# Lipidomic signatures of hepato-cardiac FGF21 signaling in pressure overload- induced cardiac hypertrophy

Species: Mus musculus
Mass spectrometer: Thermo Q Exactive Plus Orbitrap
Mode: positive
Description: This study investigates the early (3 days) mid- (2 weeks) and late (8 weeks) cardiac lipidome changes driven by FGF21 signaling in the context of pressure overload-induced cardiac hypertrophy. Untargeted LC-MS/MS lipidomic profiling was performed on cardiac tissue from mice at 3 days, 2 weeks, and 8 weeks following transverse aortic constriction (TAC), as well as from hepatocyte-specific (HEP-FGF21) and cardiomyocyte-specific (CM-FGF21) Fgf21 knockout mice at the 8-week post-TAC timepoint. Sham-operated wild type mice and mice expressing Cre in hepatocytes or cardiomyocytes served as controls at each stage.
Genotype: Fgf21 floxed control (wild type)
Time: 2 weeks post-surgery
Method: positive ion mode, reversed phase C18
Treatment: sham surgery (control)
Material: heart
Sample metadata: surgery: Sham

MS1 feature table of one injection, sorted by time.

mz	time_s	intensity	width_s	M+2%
903.6773	577	9.0e4	25	-
919.7087	580	1.0e5	21	-
1430.9980	580	9.9e4	7	-
171.1852	580	1.3e6	11	-
739.5474	580	5.3e5	13	-
844.6356	580	1.4e5	31	-
596.6089	580	9.6e4	44	-
458.3471	580	8.0e4	33	-
564.5348	582	3.2e5	9	-
1486.0799	582	1.2e5	11	72
639.6120	582	8.7e4	13	-
546.5241	583	2.3e5	7	-
614.4838	583	8.4e4	8	-
791.6119	584	2.1e5	24	-
822.5981	584	1.1e5	17	-
531.8997	584	1.0e5	8	-
195.1377	584	7.8e4	55	-
330.2268	584	7.5e4	42	-
855.6570	585	1.4e6	12	17
835.5869	585	6.6e5	17	-
792.5865	585	4.4e5	19	-
784.5842	585	3.8e5	10	-
776.6184	585	2.7e5	7	-
638.6086	585	1.6e5	11	-
732.6087	585	1.6e5	13	-
860.6142	585	1.5e5	28	-
714.5440	585	1.3e5	14	-
831.5717	585	1.2e5	20	-
194.3741	585	1.2e5	10	-
798.5981	585	1.0e5	13	-
565.5378	585	9.3e4	7	-
1062.7914	585	8.5e4	9	-
227.2114	585	7.3e4	233	-
327.2523	585	7.1e4	15	-
184.0731	586	1.5e6	9	-
869.6734	586	9.6e5	10	15
791.5378	586	9.2e5	19	-
764.5602	586	8.8e5	9	-
783.5725	586	3.8e5	17	-
841.6419	586	1.8e5	6	-
710.5198	586	1.4e5	26	-
827.6244	586	1.3e5	13	-
807.5124	586	1.2e5	14	-
192.2630	586	1.0e5	6	-
769.2498	586	9.8e4	6	-
603.5341	586	9.8e4	16	-
327.0076	586	9.2e4	258	-
825.4703	586	9.1e4	21	-
836.5447	586	9.1e4	19	-
845.6390	586	9.0e4	16	-
737.5794	586	8.2e4	13	-
768.7894	586	7.7e4	7	-
171.1376	586	7.3e4	9	-
169.1696	587	1.0e6	4	-
771.5453	587	5.8e5	5	-
906.6691	587	4.6e5	16	-
892.6524	587	2.0e5	21	-
631.5660	587	1.8e5	12	-
789.5451	587	1.1e5	7	-
883.6867	587	1.0e5	7	-
568.0627	587	8.5e4	18	-
759.6378	587	8.2e4	11	-
355.2832	587	8.2e4	71	-
151.0962	587	7.7e4	12	-
420.2585	587	7.5e4	25	-
771.6373	588	7.9e5	13	16
537.5350	588	5.6e5	81	-
1486.1210	588	2.0e5	10	50
855.6383	588	1.7e5	15	-
1283.8175	588	1.2e5	7	-
187.0612	588	7.2e4	95	-
420.3184	588	7.0e4	7	-
758.6063	589	3.1e5	15	-
777.6462	589	3.0e5	13	-
826.6060	589	1.6e5	12	-
874.6330	589	1.6e5	12	-
870.6575	589	8.6e4	5	-
778.5641	590	2.8e5	10	-
806.5076	590	1.6e5	15	-
703.5753	590	1.2e5	13	-
812.5771	591	2.7e5	7	-
893.6567	591	1.1e5	23	-
668.6190	592	1.8e5	12	-
316.2112	592	8.8e4	33	-
825.5601	592	7.3e4	12	-
540.5346	593	3.4e5	9	-
238.2274	593	1.1e5	207	-
366.2479	593	9.3e4	25	-
388.2112	593	7.2e4	31	-
653.5506	595	1.9e5	10	-
881.6726	595	1.8e5	11	-
895.6908	595	1.2e5	8	-
408.2586	595	7.1e4	20	-
816.5514	596	6.9e5	11	15
870.5978	596	4.2e5	15	15
767.6043	596	1.9e5	15	-
628.7830	596	1.0e5	17	-
171.1853	598	1.2e6	31	-
617.5141	598	1.1e6	9	9
337.2730	598	6.2e5	9	-
661.5513	598	2.8e5	9	-
856.5814	598	2.8e5	16	-
608.5248	598	2.7e5	11	-
638.6555	598	2.3e5	66	-
740.5568	598	2.1e5	14	-
582.5928	598	1.3e5	27	-
180.1380	598	1.2e5	50	-
306.1905	598	8.1e4	118	-
448.2899	598	7.7e4	33	-
655.4697	599	1.0e6	8	8
676.5875	599	8.6e5	8	10
718.6345	599	3.8e5	8	-
599.5036	599	2.5e5	9	-
704.6195	599	1.5e5	9	-
690.6040	599	1.2e5	8	-
430.3885	599	8.1e4	34	-
806.6368	599	7.3e4	14	-
613.4799	599	7.1e4	4	-
796.6212	600	1.3e6	21	13
169.1697	600	1.1e6	27	-
828.5507	600	2.0e5	13	-
814.5365	600	1.2e5	16	-
824.5575	600	1.1e5	27	-
629.1176	600	1.0e5	16	-
813.6632	600	1.0e5	13	-
751.5954	600	8.6e4	23	-
774.5431	600	8.0e4	15	-
756.5518	600	7.7e4	17	-
376.2687	600	7.2e4	40	-
624.6400	600	3.8e5	67	-
857.5851	600	1.5e5	15	-
812.5188	600	1.1e5	18	-
567.7282	600	1.1e5	15	-
840.5887	600	8.6e4	11	-
195.1225	602	1.7e5	25	-
1432.0069	602	9.4e4	11	-
182.1902	602	7.1e4	21	-
842.6029	602	9.4e5	11	13
716.5082	602	3.6e5	11	-
812.6594	602	1.7e5	13	-
478.3421	602	1.0e5	8	-
684.5571	602	8.1e4	22	-
808.8948	602	7.6e4	8	-
739.5281	602	7.5e4	7	-
225.2089	602	7.4e4	11	-
606.6710	603	9.8e4	16	-
772.5865	604	4.5e5	13	-
884.6134	604	1.7e5	11	-
804.5909	604	1.6e5	14	-
858.5768	604	1.3e5	13	-
606.9217	604	8.6e4	19	-
1433.0089	604	7.7e4	14	-
728.5594	606	4.5e5	15	13
767.5771	606	1.4e5	21	-
478.0070	606	1.1e5	11	-
788.5165	606	8.3e4	9	-
766.5363	608	8.1e5	8	-
858.5971	608	6.4e5	10	10
802.6441	608	1.4e5	8	-
920.6841	608	9.4e4	14	-
846.6361	609	7.4e5	20	-
862.6123	609	7.1e5	13	16
714.5433	609	3.0e5	11	-
874.5710	609	9.5e4	7	-
747.5994	611	2.2e5	12	-
831.6411	611	8.8e4	16	-
834.5830	612	1.6e6	12	-
790.6082	612	1.2e6	16	13
184.0730	612	1.0e6	9	-
775.5891	612	1.0e6	11	-
894.6684	612	7.0e5	20	23
603.5342	612	5.8e5	12	9
1488.0972	612	5.7e5	8	41
851.6347	612	2.2e5	18	-
845.6722	612	2.2e5	12	-
831.6589	612	1.8e5	12	-
880.6513	612	1.5e5	13	-
894.6457	612	1.2e5	17	-
763.5939	612	9.0e4	8	-
728.5954	612	7.3e4	18	-
732.6097	612	7.3e4	9	-
339.2886	612	7.2e4	11	-
758.5454	613	1.3e5	12	-
888.6464	613	9.9e4	13	-
703.5742	613	8.8e4	13	-
880.6828	613	7.8e4	19	-
770.5722	615	1.6e6	11	-
526.2921	615	1.0e6	11	-
163.0751	615	2.1e5	370	-
759.5379	615	1.9e5	9	-
781.5728	615	1.8e5	14	-
849.6469	615	1.0e5	10	-
181.1220	615	8.8e4	89	-
399.3459	615	8.2e4	11	-
298.1854	615	7.5e4	68	-
184.0730	616	1.2e6	9	-
797.6513	616	3.8e5	14	-
658.1171	616	1.9e5	13	-
493.3378	616	1.0e5	10	-
635.5396	617	1.6e6	11	12
